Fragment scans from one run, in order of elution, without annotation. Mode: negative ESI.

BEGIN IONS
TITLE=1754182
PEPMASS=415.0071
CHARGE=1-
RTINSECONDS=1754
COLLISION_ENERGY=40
112.117 8
117.138 15
142.848 8
162.092 9
163.868 9
179.922 7
187.819 9
190.079 10
206.930 13
217.202 8
221.083 12
228.991 100
242.196 9
263.706 10
290.983 36
291.270 35
334.171 11
340.975 16
345.271 8
357.378 8
368.332 12
377.942 10
END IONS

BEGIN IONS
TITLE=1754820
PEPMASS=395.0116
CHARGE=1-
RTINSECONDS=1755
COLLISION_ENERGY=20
106.110 18
171.134 10
174.982 100
180.007 43
183.216 8
199.767 9
201.027 20
205.139 9
228.782 6
231.005 49
236.190 24
236.211 8
246.994 28
250.987 59
303.701 7
303.998 8
311.013 27
314.989 34
334.993 32
336.274 14
376.967 57
387.675 10
END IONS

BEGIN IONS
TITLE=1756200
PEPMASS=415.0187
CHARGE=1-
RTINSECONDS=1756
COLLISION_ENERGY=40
104.012 15
117.081 5
140.995 100
144.841 6
151.053 7
165.036 9
202.914 7
216.990 45
219.002 72
240.994 48
241.045 6
242.001 6
250.993 48
263.712 6
264.984 14
282.030 6
295.001 68
318.168 7
325.697 6
391.381 7
391.684 7
406.842 8
END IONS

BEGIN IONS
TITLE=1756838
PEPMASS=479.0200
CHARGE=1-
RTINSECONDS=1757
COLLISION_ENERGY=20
134.981 13
146.985 50
156.024 13
198.986 16
244.979 28
268.985 43
290.995 65
294.991 13
300.998 40
307.996 100
314.964 94
352.981 34
354.983 34
372.782 36
379.018 68
418.992 52
420.992 41
438.668 19
439.004 29
458.169 17
458.959 39
467.453 15
END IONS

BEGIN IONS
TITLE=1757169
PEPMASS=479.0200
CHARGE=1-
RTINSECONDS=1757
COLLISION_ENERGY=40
106.994 20
125.002 75
136.033 20
147.006 85
159.993 21
162.123 19
180.992 39
206.035 49
206.103 43
206.990 20
224.060 13
230.067 48
235.020 34
240.983 32
267.004 100
269.988 71
279.044 39
318.993 11
351.004 46
370.972 9
390.982 24
429.022 10
END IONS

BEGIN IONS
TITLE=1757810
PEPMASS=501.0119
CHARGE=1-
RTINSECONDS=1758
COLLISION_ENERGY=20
173.006 44
217.072 38
222.113 29
274.998 14
282.979 22
284.998 17
290.986 38
302.987 18
309.010 71
318.004 31
318.977 41
330.997 64
333.715 11
338.989 31
348.001 29
356.980 100
361.009 21
367.231 17
376.976 36
387.217 37
435.274 13
442.076 13
END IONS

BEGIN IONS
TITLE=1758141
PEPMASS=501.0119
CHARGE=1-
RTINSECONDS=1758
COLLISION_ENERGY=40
112.982 59
153.051 29
173.001 33
184.989 25
186.999 45
190.978 23
201.207 18
256.981 32
257.001 58
259.019 30
268.982 50
278.982 33
282.896 37
287.984 16
296.997 100
304.976 34
308.982 66
312.987 43
328.992 16
332.985 15
420.816 15
444.992 23
END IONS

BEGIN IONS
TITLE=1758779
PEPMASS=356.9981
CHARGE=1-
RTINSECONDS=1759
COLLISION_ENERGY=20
103.955 17
108.988 53
114.936 12
116.064 7
120.988 68
132.989 20
147.006 62
147.117 58
155.071 74
157.007 26
190.832 10
212.945 8
282.094 9
284.300 8
288.986 90
289.056 8
297.032 45
297.073 8
299.010 45
302.859 10
311.215 40
316.983 100
END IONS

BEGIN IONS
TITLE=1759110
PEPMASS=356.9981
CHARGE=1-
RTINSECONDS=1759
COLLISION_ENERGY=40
107.013 100
116.094 4
116.131 5
128.099 4
151.181 6
156.968 5
161.022 86
161.038 31
178.992 54
179.130 6
197.000 4
203.965 5
203.995 64
204.021 4
221.952 4
240.990 57
266.984 65
272.770 17
280.035 5
312.937 13
319.074 4
347.360 6
END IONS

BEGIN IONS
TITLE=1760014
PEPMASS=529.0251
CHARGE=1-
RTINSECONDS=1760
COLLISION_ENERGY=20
149.035 55
175.000 39
198.976 17
232.177 9
242.987 14
257.001 52
263.007 62
296.990 22
297.015 56
324.991 19
340.982 22
356.235 8
364.999 42
382.988 35
406.971 35
411.005 55
429.032 100
438.369 13
455.337 19
489.012 11
494.965 18
512.522 22
END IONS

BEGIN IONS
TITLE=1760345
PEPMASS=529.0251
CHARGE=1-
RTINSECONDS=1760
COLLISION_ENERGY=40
104.995 37
118.993 52
209.944 33
216.989 87
232.985 62
239.981 23
245.002 81
258.996 45
269.004 97
271.001 66
274.993 66
282.984 64
297.067 47
307.001 31
310.989 50
315.006 46
316.997 24
325.008 79
329.014 100
352.982 48
439.010 40
471.727 40
END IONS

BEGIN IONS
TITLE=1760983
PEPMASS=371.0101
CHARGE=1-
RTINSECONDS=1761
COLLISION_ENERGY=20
117.002 7
129.102 100
145.830 12
168.047 7
169.990 10
172.968 10
194.985 24
196.157 28
215.056 13
216.991 44
228.980 24
244.898 17
244.981 89
246.975 9
263.014 80
266.980 21
282.978 49
290.980 42
291.206 7
291.312 10
344.193 7
368.031 9
END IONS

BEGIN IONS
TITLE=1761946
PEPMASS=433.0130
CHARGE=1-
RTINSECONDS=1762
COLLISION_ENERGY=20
112.988 63
221.750 100
243.006 39
246.981 43
247.194 19
261.279 28
266.987 62
268.984 75
274.072 92
278.976 99
299.012 42
305.004 29
308.995 84
316.984 98
318.007 19
330.996 36
342.982 31
346.836 24
348.988 40
353.005 39
370.317 94
394.043 20
END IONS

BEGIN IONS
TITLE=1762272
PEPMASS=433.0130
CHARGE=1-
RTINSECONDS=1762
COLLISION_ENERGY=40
101.937 4
102.028 4
116.992 31
133.933 8
140.989 30
150.813 4
152.996 100
153.042 5
202.993 17
206.202 4
208.835 6
230.164 5
252.988 60
253.034 4
264.990 13
303.186 7
316.213 4
327.180 8
392.977 17
395.007 4
397.804 4
410.074 6
END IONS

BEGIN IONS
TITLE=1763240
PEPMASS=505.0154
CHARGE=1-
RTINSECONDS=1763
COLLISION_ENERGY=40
112.986 55
116.993 46
118.159 9
140.995 50
178.990 57
186.017 89
192.983 17
203.013 14
223.000 11
240.986 100
255.006 39
256.979 33
263.043 23
290.985 89
291.021 60
315.046 42
338.995 51
340.981 26
352.675 13
363.002 92
363.895 11
503.198 8
END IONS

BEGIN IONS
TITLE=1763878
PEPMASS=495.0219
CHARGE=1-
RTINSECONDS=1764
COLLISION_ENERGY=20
145.003 27
154.180 16
177.015 54
200.998 91
209.001 96
211.013 21
252.989 68
265.010 83
270.755 18
271.228 13
285.034 93
296.288 18
311.012 100
326.988 52
368.973 50
371.166 14
377.005 79
384.007 79
389.007 47
414.983 32
438.147 10
477.738 17
END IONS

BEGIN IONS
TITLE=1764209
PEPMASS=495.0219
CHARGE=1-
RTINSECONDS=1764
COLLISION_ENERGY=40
128.997 36
138.829 9
142.848 68
142.952 10
146.988 23
188.916 9
214.995 65
215.025 10
216.987 74
221.990 55
223.000 49
228.991 9
243.122 24
252.986 100
262.837 8
270.994 9
284.009 98
289.003 20
336.413 14
350.992 36
418.423 8
463.730 10
END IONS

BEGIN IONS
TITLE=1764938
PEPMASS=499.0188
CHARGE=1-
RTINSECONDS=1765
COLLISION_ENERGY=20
174.982 91
178.062 18
203.091 34
210.999 40
224.097 17
226.995 100
227.013 60
231.004 24
244.952 31
254.983 34
257.023 80
274.992 30
279.003 55
291.341 19
306.981 35
318.996 46
334.986 52
355.004 71
356.977 64
362.746 67
419.014 40
458.980 27
END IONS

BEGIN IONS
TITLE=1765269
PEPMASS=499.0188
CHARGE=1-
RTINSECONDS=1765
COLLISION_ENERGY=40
128.996 44
145.147 13
152.870 19
186.991 82
221.038 57
224.133 11
226.006 32
232.984 39
246.298 13
246.998 72
256.982 41
257.021 61
263.171 14
284.971 100
284.996 57
326.854 15
353.099 12
356.025 9
410.186 10
417.883 83
418.410 15
496.095 15
END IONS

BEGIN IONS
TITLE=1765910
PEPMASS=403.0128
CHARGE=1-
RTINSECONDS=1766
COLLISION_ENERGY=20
116.995 82
139.983 6
149.999 48
182.990 41
204.980 6
210.243 100
211.022 50
218.986 54
230.966 7
239.024 34
254.986 58
256.987 69
268.977 37
278.985 66
279.955 8
309.020 7
311.999 26
322.999 8
342.975 21
351.220 7
362.982 55
384.977 22
END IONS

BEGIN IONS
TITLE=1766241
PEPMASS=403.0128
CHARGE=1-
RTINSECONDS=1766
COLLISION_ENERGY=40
102.106 8
111.046 62
120.076 8
150.839 10
166.994 100
170.811 8
173.183 11
192.112 12
192.213 11
196.011 47
201.880 8
213.092 15
227.928 9
241.061 10
246.063 9
246.976 98
253.177 8
292.935 8
293.268 11
367.232 33
371.183 15
394.475 8
END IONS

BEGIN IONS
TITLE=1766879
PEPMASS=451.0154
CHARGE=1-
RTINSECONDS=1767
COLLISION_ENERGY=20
137.062 99
204.955 18
217.011 71
240.991 22
265.003 69
283.001 100
288.910 17
294.982 73
304.977 43
307.015 60
326.980 59
327.000 24
328.074 22
328.320 25
331.035 53
346.995 29
350.999 18
351.950 16
366.972 62
367.001 80
370.971 44
405.215 24
END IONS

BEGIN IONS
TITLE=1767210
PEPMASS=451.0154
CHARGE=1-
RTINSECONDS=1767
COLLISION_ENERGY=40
103.889 38
105.871 8
159.834 9
164.215 13
190.165 8
205.034 8
218.208 8
241.121 12
256.755 52
257.069 17
258.274 8
264.984 40
278.991 40
279.217 25
291.938 8
298.783 11
326.212 8
359.010 11
376.146 18
420.239 10
435.906 100
444.938 8
END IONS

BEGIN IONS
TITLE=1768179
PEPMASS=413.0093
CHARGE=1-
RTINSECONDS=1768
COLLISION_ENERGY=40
109.926 8
133.965 9
137.126 12
145.097 8
190.981 45
206.983 82
209.167 8
215.142 30
224.998 51
238.990 68
240.987 88
255.177 9
264.992 100
272.243 10
276.990 19
302.983 67
314.156 8
318.026 7
348.275 16
369.741 9
387.334 7
388.450 13
END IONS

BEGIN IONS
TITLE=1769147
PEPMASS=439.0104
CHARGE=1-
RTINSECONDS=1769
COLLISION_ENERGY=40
120.007 10
122.981 6
132.045 8
182.985 9
195.233 6
198.135 10
198.163 8
200.906 26
223.093 17
225.745 7
235.000 42
256.284 7
256.985 34
257.789 6
268.897 8
270.985 100
312.747 6
323.714 35
326.350 7
387.792 7
391.450 8
414.776 13
END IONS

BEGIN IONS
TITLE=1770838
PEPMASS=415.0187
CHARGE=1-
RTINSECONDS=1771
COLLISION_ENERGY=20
128.999 54
137.057 47
172.209 7
205.007 49
228.007 7
231.026 66
235.988 14
238.939 10
239.266 8
251.032 59
290.986 46
293.989 10
304.985 14
311.050 59
314.989 100
323.706 29
334.977 52
345.206 8
347.004 57
354.978 62
382.473 10
398.296 11
END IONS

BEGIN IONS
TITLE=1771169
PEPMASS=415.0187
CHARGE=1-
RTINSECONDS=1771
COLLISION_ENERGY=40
101.972 4
114.089 5
115.148 5
118.069 7
177.043 4
186.998 74
206.261 8
210.999 100
219.009 40
230.987 40
237.822 5
241.198 9
298.789 10
298.909 7
306.979 61
310.292 5
314.986 62
323.893 11
332.408 7
339.660 5
350.660 5
392.682 11
END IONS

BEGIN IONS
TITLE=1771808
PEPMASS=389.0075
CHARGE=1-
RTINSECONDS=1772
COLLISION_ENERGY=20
111.005 77
130.023 10
138.858 5
174.980 80
178.921 8
180.090 25
198.997 40
216.823 6
219.190 6
226.893 8
233.004 66
239.122 42
254.112 6
263.029 59
273.998 100
280.985 53
284.999 71
300.004 6
320.349 5
338.834 10
376.423 7
379.295 6
END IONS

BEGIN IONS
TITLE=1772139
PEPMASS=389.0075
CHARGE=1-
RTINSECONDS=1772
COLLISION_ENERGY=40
123.947 5
131.012 47
139.831 4
151.999 5
161.058 5
212.996 41
213.036 4
216.988 100
221.776 4
232.284 4
234.909 5
242.973 57
244.980 41
252.984 26
259.926 5
277.980 4
278.983 31
302.878 5
317.747 3
336.184 5
337.038 5
339.001 4
END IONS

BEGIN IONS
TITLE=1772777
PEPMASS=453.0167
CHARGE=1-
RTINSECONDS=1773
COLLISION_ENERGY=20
100.040 9
140.172 10
158.974 47
179.011 38
190.146 39
192.985 88
194.015 15
211.006 26
224.985 93
226.121 9
236.995 45
254.979 63
268.983 83
299.318 18
313.928 10
321.700 9
322.050 13
346.962 30
348.990 100
351.975 12
365.836 9
391.429 9
END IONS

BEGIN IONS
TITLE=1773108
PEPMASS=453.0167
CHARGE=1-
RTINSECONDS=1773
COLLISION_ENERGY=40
105.007 7
129.019 48
176.992 75
177.895 9
178.990 43
190.987 78
191.019 10
200.992 17
220.179 11
222.274 8
229.005 27
232.991 100
241.029 93
276.002 19
288.920 7
300.932 20
302.983 47
323.983 45
324.037 6
429.058 7
431.164 24
433.412 16
END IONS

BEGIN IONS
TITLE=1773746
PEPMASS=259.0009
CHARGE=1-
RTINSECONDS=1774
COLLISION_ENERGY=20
104.065 5
119.977 4
150.827 5
151.002 100
154.089 5
154.915 6
177.200 5
182.844 4
183.097 5
185.212 5
190.973 71
191.024 4
208.976 5
215.243 15
235.149 7
237.142 4
237.163 8
240.279 4
248.195 5
249.023 6
251.878 5
253.260 9
END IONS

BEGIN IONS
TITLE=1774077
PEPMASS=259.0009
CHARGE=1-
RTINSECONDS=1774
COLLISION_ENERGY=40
100.085 54
103.923 50
108.107 63
109.082 33
133.913 33
160.142 38
166.025 29
171.956 29
183.894 46
188.882 33
197.128 44
197.826 29
205.119 29
215.005 54
215.990 31
216.777 58
220.128 46
220.183 53
230.122 46
232.030 100
232.099 67
245.905 42
END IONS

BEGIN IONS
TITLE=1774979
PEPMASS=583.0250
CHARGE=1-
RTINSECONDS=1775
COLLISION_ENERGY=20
107.051 30
115.000 52
176.989 57
194.989 44
219.007 26
280.989 41
297.023 23
298.983 22
312.993 27
327.180 24
329.228 51
344.992 33
358.994 64
361.029 28
372.992 100
379.996 45
381.290 29
399.004 45
417.018 24
418.985 36
435.051 44
441.000 51
END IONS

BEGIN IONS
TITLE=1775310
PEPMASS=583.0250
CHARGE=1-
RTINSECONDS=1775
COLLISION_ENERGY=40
142.990 51
153.881 31
216.989 92
221.140 18
248.990 77
277.002 56
278.821 14
308.990 40
316.985 31
326.975 77
334.993 52
338.979 62
340.981 93
351.025 17
358.994 25
376.978 24
378.985 61
383.021 19
418.972 100
437.942 28
440.997 62
482.988 31
END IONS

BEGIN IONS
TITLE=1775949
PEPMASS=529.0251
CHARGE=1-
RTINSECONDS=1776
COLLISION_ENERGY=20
104.994 26
214.992 56
222.973 62
273.014 21
291.008 35
296.992 64
302.981 41
318.975 22
322.962 33
328.012 41
337.000 20
344.994 49
358.996 17
365.914 11
378.984 41
390.996 32
404.975 54
408.974 70
425.024 100
428.979 13
468.143 15
497.165 88
END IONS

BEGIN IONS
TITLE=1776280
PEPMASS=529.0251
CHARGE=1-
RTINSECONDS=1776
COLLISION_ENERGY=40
112.984 54
119.021 33
135.022 22
173.143 20
174.186 27
226.991 29
234.983 100
245.306 13
265.002 64
285.999 40
292.697 13
296.001 99
296.989 30
297.174 10
303.992 35
305.018 50
306.988 12
339.008 81
348.911 52
349.775 25
364.997 88
449.003 22
END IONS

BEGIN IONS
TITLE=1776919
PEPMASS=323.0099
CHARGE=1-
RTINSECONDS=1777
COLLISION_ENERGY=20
110.920 13
119.905 19
122.142 7
124.979 8
134.900 11
135.960 13
138.081 33
142.032 19
146.810 8
149.889 13
152.993 100
164.938 35
187.119 8
202.088 8
210.108 9
237.929 14
262.966 66
265.850 7
274.997 63
279.002 57
283.913 9
286.196 7
END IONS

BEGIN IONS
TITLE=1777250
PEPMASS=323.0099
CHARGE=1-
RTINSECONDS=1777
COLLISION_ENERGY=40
104.993 62
108.871 4
156.987 51
164.086 4
181.221 5
190.990 47
195.004 10
203.068 6
203.187 6
243.919 5
246.904 7
247.178 100
257.923 5
259.282 61
259.315 5
265.210 5
278.184 4
296.863 6
309.246 15
315.180 4
315.995 4
319.671 5
END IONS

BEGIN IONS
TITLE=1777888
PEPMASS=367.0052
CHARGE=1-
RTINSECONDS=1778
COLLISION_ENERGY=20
105.035 6
128.994 71
147.181 8
178.108 9
182.988 63
218.141 6
222.996 62
243.002 22
250.987 58
251.129 24
263.045 100
278.305 7
287.012 48
291.081 6
297.217 6
301.758 5
306.251 7
306.982 37
322.224 6
329.006 8
337.977 17
343.683 28
END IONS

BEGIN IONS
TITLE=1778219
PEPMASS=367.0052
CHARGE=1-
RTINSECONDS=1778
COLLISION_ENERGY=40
108.136 5
114.058 4
118.981 5
124.129 6
131.885 13
145.180 10
147.836 6
147.941 5
156.989 100
172.849 4
190.989 36
203.012 95
203.043 6
205.802 6
213.052 7
225.139 5
252.983 50
253.027 7
279.990 11
288.950 10
298.957 7
338.023 5
END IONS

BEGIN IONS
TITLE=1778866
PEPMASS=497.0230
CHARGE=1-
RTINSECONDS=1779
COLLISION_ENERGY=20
118.043 11
158.984 51
206.995 20
245.186 15
264.987 74
267.002 50
269.024 100
274.003 59
279.010 31
280.981 54
312.982 26
322.991 29
328.972 47
352.993 68
369.444 46
370.994 71
396.969 11
436.999 42
477.000 31
477.411 17
478.825 13
488.290 10
END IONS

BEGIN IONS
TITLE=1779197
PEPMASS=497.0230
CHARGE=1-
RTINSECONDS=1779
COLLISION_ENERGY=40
111.045 52
113.006 8
131.135 5
185.003 26
186.996 39
245.998 11
254.990 49
263.030 71
264.992 100
265.822 20
273.008 23
280.982 50
294.287 7
314.993 32
334.984 48
346.383 6
347.430 40
363.106 5
366.399 5
372.985 48
412.824 5
489.173 4
END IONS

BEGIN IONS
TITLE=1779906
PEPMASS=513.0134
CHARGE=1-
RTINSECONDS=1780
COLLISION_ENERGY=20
137.114 12
200.234 10
200.918 11
291.987 27
299.029 45
300.990 100
302.989 38
308.976 50
322.988 35
325.043 26
326.979 41
347.011 64
356.980 47
361.004 32
362.988 20
386.982 60
389.088 32
392.978 20
422.005 16
453.834 14
479.267 54
504.527 18
END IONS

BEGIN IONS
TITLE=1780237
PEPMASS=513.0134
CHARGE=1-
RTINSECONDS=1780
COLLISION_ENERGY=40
112.985 100
130.085 69
158.988 70
169.963 20
276.997 21
299.001 38
300.993 57
306.987 54
314.982 63
322.936 14
325.008 29
327.230 14
340.989 17
353.021 89
353.040 25
354.021 14
367.001 92
368.978 54
370.384 25
372.993 20
439.236 13
463.828 18
END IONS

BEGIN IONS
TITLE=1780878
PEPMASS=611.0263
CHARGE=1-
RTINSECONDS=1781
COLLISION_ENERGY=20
112.985 74
136.981 82
183.010 64
218.984 71
221.185 45
290.989 50
314.971 70
319.008 64
320.989 63
331.015 44
340.995 74
347.025 47
358.985 97
366.980 54
371.027 48
386.988 57
402.977 92
406.982 100
420.988 50
448.988 51
511.038 58
527.028 62
END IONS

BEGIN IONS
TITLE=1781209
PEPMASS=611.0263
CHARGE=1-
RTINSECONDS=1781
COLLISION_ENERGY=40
112.984 61
118.994 94
130.993 55
164.997 36
168.989 36
213.057 38
233.005 52
294.998 100
314.986 89
327.979 83
328.967 45
330.975 46
357.984 71
358.990 56
367.005 39
368.020 74
376.997 40
396.973 69
396.999 78
400.976 60
406.984 81
428.994 37
END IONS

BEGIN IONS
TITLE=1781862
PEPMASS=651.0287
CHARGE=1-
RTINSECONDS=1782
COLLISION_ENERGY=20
180.988 75
190.029 73
197.000 56
207.005 52
283.130 50
319.018 75
322.359 100
336.985 71
342.998 56
356.977 60
395.002 69
426.979 83
446.974 46
462.990 55
466.988 88
468.965 83
470.930 48
481.001 55
508.981 78
511.038 49
527.018 66
651.029 53
END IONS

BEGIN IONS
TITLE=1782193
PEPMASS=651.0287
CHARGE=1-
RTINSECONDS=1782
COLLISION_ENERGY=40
147.002 90
170.985 88
214.001 87
220.985 55
252.985 61
264.987 97
301.005 71
302.988 60
312.993 76
314.986 52
316.987 96
317.044 73
336.982 58
378.979 94
396.999 89
404.975 47
406.974 46
417.003 49
429.023 49
437.970 53
446.980 100
501.991 86
END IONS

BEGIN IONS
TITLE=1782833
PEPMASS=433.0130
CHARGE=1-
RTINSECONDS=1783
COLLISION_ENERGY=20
141.178 7
181.971 19
221.859 7
231.002 60
240.986 100
246.151 7
259.988 30
270.995 64
273.949 8
284.994 65
289.008 35
294.096 7
304.780 8
319.160 27
326.199 9
332.978 9
350.751 7
372.990 14
373.213 46
395.194 9
419.484 9
429.728 8
END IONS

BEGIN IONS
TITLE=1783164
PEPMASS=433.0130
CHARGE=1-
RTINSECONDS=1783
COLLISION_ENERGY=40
105.012 36
107.891 16
140.996 95
171.005 59
171.037 7
183.884 6
190.991 11
202.991 100
204.985 33
228.758 25
234.998 26
268.984 94
284.980 13
293.703 6
302.896 6
302.981 24
314.792 6
321.850 7
342.409 7
373.023 11
391.333 9
420.182 20
END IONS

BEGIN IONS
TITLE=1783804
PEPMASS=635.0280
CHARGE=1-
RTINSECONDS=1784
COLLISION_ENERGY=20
136.986 57
204.990 34
213.998 83
217.009 43
224.993 33
254.002 42
266.987 100
307.059 51
315.009 49
333.021 29
344.993 98
371.064 61
372.981 44
374.996 34
427.000 57
431.482 33
451.019 48
503.016 32
511.019 36
548.996 36
597.092 86
617.039 74
END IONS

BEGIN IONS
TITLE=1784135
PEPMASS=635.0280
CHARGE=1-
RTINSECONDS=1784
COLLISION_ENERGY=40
144.987 96
172.999 34
204.990 98
238.992 50
240.991 48
244.017 60
248.020 100
256.980 26
300.004 54
314.983 28
320.005 33
353.965 43
354.986 97
364.983 20
381.984 45
384.991 48
388.981 76
402.987 30
411.011 57
420.983 38
538.042 18
554.997 49
END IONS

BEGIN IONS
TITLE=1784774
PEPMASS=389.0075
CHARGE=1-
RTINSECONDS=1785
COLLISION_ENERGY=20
113.057 77
118.009 91
137.167 10
181.170 12
202.989 65
219.812 13
241.855 9
257.103 17
282.985 100
283.020 8
298.783 14
300.874 13
304.982 24
308.997 40
323.983 28
324.970 29
328.974 13
338.921 7
345.013 86
348.996 15
377.368 9
377.759 11
END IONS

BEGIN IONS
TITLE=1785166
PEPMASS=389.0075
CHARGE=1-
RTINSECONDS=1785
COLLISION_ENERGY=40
131.953 6
136.046 6
172.027 8
178.993 28
198.998 100
214.959 7
218.986 13
221.001 44
221.986 58
222.022 6
224.998 10
240.993 50
241.008 66
254.989 19
273.956 16
297.114 8
326.111 7
333.658 6
354.924 8
356.130 14
373.346 6
382.287 6
END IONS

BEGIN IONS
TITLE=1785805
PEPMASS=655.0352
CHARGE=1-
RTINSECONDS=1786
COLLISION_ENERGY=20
186.996 100
192.991 61
248.791 36
264.989 76
322.992 33
324.977 43
341.002 42
363.003 40
373.039 53
376.997 55
380.998 47
383.008 37
384.984 43
400.986 48
419.067 86
423.001 57
430.977 36
525.713 36
549.138 63
594.970 40
595.039 44
609.040 53
END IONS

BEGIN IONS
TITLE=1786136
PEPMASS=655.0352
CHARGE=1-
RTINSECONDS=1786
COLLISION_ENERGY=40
123.097 88
164.996 57
191.805 92
249.001 68
271.047 43
272.994 59
276.969 57
277.006 42
293.007 82
303.003 69
351.009 100
360.988 41
365.002 60
386.991 72
400.983 58
402.995 58
428.978 57
430.991 91
433.002 83
448.979 51
452.012 74
489.280 100
END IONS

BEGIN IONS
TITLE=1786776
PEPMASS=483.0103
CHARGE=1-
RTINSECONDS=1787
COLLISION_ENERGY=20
187.909 16
193.000 60
208.986 45
212.813 15
240.989 50
267.188 33
271.836 14
279.003 61
300.989 69
310.973 26
316.983 37
318.976 44
323.905 15
347.100 100
352.998 58
356.971 96
377.921 34
390.996 42
394.974 28
443.011 46
448.384 14
464.986 22
END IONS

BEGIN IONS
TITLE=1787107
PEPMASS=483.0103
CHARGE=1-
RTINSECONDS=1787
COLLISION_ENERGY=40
101.135 12
126.097 28
226.005 48
246.074 19
249.990 74
252.985 33
266.981 40
269.165 21
271.017 63
278.823 18
279.003 53
290.981 24
293.004 55
295.003 26
307.006 13
310.987 55
339.007 21
342.976 19
355.063 100
371.386 25
382.986 59
463.895 16
END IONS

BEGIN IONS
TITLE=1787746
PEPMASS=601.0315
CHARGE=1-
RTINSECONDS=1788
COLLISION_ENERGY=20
161.063 62
181.112 34
276.991 65
289.011 49
298.994 40
318.980 73
346.990 47
351.004 50
366.989 35
368.985 42
370.949 48
381.010 39
396.986 89
406.969 62
416.997 79
429.046 34
437.009 100
451.039 34
457.008 52
475.978 42
477.009 42
541.030 49
END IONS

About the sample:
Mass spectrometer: Agilent 6560 Ion Mobility
Preparation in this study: Cell lysis, methanol protein precipitation, MTBE liquid-liquid extraction with SPLASH LIPIDOMIX; hydrophobic phase analysed by reversed-phase LC-MS (Hypersil GOLD aQ) on Agilent 6560 ion mobility, negative mode.
Run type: pooled QC
Method: negative mode, DDA, reversed phase lipidomics
Run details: chromatography: Reversed phase; Thermo Hypersil GOLD aQ (100 x 2.1mm,1.9um); material: Kidney
Project: Hypertonic stress promotes intracellular lipid accumulation via glutamine anaplerosis
